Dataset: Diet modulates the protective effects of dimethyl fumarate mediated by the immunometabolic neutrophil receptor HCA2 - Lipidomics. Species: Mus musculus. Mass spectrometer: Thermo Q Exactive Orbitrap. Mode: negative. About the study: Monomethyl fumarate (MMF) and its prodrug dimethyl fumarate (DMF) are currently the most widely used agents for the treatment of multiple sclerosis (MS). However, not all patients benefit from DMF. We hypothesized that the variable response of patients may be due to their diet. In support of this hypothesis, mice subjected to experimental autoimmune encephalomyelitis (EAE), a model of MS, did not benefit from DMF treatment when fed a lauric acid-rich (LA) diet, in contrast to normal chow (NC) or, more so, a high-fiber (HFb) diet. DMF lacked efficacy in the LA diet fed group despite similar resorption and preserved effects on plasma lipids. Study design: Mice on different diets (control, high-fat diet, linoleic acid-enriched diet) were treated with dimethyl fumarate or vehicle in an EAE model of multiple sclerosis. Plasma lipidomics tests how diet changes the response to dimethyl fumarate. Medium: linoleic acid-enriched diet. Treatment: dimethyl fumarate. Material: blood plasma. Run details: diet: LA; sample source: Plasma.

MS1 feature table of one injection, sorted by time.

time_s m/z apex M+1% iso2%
129 710.980 7.6e4 - -
129 419.281 6.5e4 - -
129 334.206 6.4e4 - -
129 654.303 4.8e4 - -
131 586.315 6.4e5 35 6
131 526.294 3.2e5 35 -
131 309.174 2.9e5 13 -
131 560.299 4.9e4 - -
131 434.973 4.2e4 - -
131 327.190 4.2e4 - -
131 393.172 4.2e4 - -
133 315.254 2.8e5 20 -
133 501.300 1.8e5 - -
133 309.207 1.5e5 - -
133 569.273 1.3e5 - -
133 321.207 1.2e5 - -
133 327.180 8.3e4 - -
136 643.289 1.9e5 - -
136 536.299 1.5e5 - -
136 780.367 1.1e5 - -
136 323.223 1.1e5 - -
136 498.263 8.8e4 - -
136 277.217 8.7e4 - -
136 379.156 6.3e4 - -
136 751.475 5.3e4 - -
137 580.286 5.8e5 21 -
137 979.600 5.5e5 42 -
137 648.274 2.8e5 - -
137 1029.615 1.6e5 - -
137 761.506 1.4e5 - -
137 811.297 1.3e5 - -
137 796.333 1.1e5 - -
137 431.316 4.3e4 - -
140 391.285 7.3e5 25 -
140 353.200 2.7e5 - -
140 687.275 1.5e5 - -
140 630.302 1.0e5 - -
143 595.288 7.7e5 - -
143 421.226 4.3e5 31 -
143 1055.631 4.3e5 - -
143 1005.616 4.0e5 - -
143 1079.630 3.2e5 - -
143 424.247 1.2e5 - -
144 680.317 5.1e5 - -
144 606.302 4.8e5 - -
144 582.340 3.6e5 - -
144 405.189 1.6e5 - -
147 327.232 6.8e5 - -
147 1179.662 6.1e5 - -
147 1032.635 5.0e5 - -
147 656.356 3.9e5 - -
150 556.324 7.7e5 - -
150 1624.977 4.8e5 - -
153 602.345 8.7e5 - -
153 1718.978 5.7e5 - -
156 1044.614 6.7e5 - -
159 1127.687 9.6e5 - -
159 466.293 4.1e5 - -
164 1219.633 7.8e5 - -
170 492.308 8.6e5 - -
175 1153.662 9.6e5 79 -
175 658.333 9.4e5 - -
175 1648.995 6.5e5 - -
175 1177.663 6.3e5 55 -
175 329.248 5.8e5 - -
175 634.371 5.7e5 45 -
175 1631.020 5.2e5 - -
175 1655.022 4.3e5 - -
175 293.175 2.7e5 - -
175 682.333 2.7e5 - -
181 502.293 1.0e6 - -
181 584.298 9.0e5 - -
181 1171.637 6.6e5 - -
185 1624.993 9.5e5 - -
185 1607.019 9.1e5 - -
187 2095.303 7.6e5 - -
187 1079.689 6.0e5 - -
190 509.286 8.2e5 - -
194 1075.691 4.5e5 - -
197 288.292 9.0e5 - -
197 556.317 6.1e5 - -
197 1101.709 4.7e5 - -
200 473.281 8.3e5 - -
200 1223.666 8.1e5 75 -
200 1746.018 6.6e5 - -
203 702.320 6.3e5 66 -
203 489.259 2.6e5 - -
206 1970.194 8.4e5 90 49
206 2014.218 5.7e5 85 54
206 2058.247 4.9e5 91 -
206 524.335 4.7e5 36 -
206 1114.712 4.0e5 - -
206 2102.268 3.5e5 - -
206 378.240 2.5e5 - -
206 2104.270 2.1e5 - -
209 1838.117 1.0e6 98 59
209 1882.143 9.4e5 91 60
209 1926.169 8.3e5 107 61
209 653.405 6.6e5 47 -
209 464.313 4.2e5 - -
209 307.263 3.3e5 - -
209 701.426 1.8e5 - -
209 728.336 1.6e5 - -
209 608.317 1.6e5 - -
209 636.387 1.3e5 - -
209 796.323 8.6e4 - -
212 1794.092 9.9e5 105 54
212 1750.068 8.8e5 89 53
212 660.348 3.0e5 35 -
212 745.453 2.3e5 - -
212 344.997 1.2e5 - -
212 410.269 9.8e4 - -
212 1818.053 8.1e4 - -
212 341.999 7.2e4 - -
212 642.377 7.1e4 - -
212 676.305 6.5e4 - -
212 1774.028 5.1e4 - -
215 1706.042 8.5e5 83 50
215 1662.016 7.9e5 83 52
215 594.339 1.6e5 - -
215 662.326 1.1e5 - -
215 377.245 7.0e4 - -
215 730.313 4.9e4 - -
217 436.282 9.2e5 20 -
217 1617.989 6.6e5 79 45
217 1573.964 4.5e5 95 41
217 622.333 2.5e5 - -
217 463.290 2.0e5 29 -
217 504.309 1.9e5 - -
217 315.041 1.9e5 - -
217 690.321 1.8e5 - -
217 413.306 1.6e5 - -
217 676.162 6.7e4 - -
217 557.332 6.3e4 - -
217 598.372 6.0e4 - -
217 526.181 4.9e4 - -
220 602.161 6.5e5 37 -
220 1229.330 4.4e5 75 36
220 1529.938 3.4e5 77 42
220 682.149 2.8e5 45 -
220 494.288 2.3e5 - -
220 269.248 2.2e5 21 -
220 1485.912 2.2e5 73 44
220 674.184 1.7e5 48 -
220 674.219 1.6e5 52 -
220 1441.887 1.3e5 77 -
220 658.172 1.3e5 26 -
220 818.124 7.7e4 - -
220 585.159 6.0e4 - -
220 562.314 4.1e4 - -
223 520.340 5.8e5 - -
223 667.307 3.2e5 - -
223 507.315 2.2e5 - -
223 750.136 2.0e5 47 -
223 466.294 1.6e5 - -
223 453.262 8.1e4 - -
223 636.144 6.0e4 - -
223 380.256 5.9e4 - -
223 586.166 5.7e4 - -
223 378.153 3.8e4 - -
226 580.361 8.2e5 33 -
226 557.108 5.6e5 - -
226 485.068 5.1e5 - -
226 462.299 3.0e5 - -
226 271.228 1.2e5 - -
226 479.278 1.1e5 - -
226 524.299 9.7e4 - -
229 489.306 3.9e5 - -
229 325.183 1.8e5 - -
229 600.167 4.0e4 - -
231 618.377 8.2e5 40 -
231 558.356 5.6e5 34 -
231 533.332 4.2e5 39 -
231 295.264 3.0e5 23 -
231 1138.527 2.6e5 - -
231 694.430 1.9e5 - -
231 908.299 1.7e5 - -
231 297.243 1.2e5 - -
231 560.330 1.1e5 - -
231 1157.696 9.6e4 - -
231 489.278 8.7e4 - -
231 323.259 7.4e4 - -
231 329.030 4.4e4 - -
233 1295.685 9.1e5 69 -
233 772.323 5.5e5 - -
233 840.311 3.1e5 - -
233 293.175 2.3e5 - -
233 405.189 2.1e5 - -
233 644.393 1.6e5 - -
235 361.163 2.7e5 - -
235 1272.727 1.8e5 - -
238 2274.416 9.2e5 141 74
238 1819.047 5.1e5 97 -
238 1081.696 4.4e5 70 55
238 585.351 3.9e5 - -
238 1390.720 3.9e5 - -
238 1700.056 2.5e5 - -
239 1105.740 1.0e6 - -
239 558.332 7.8e5 31 -
239 1135.752 7.0e5 51 -
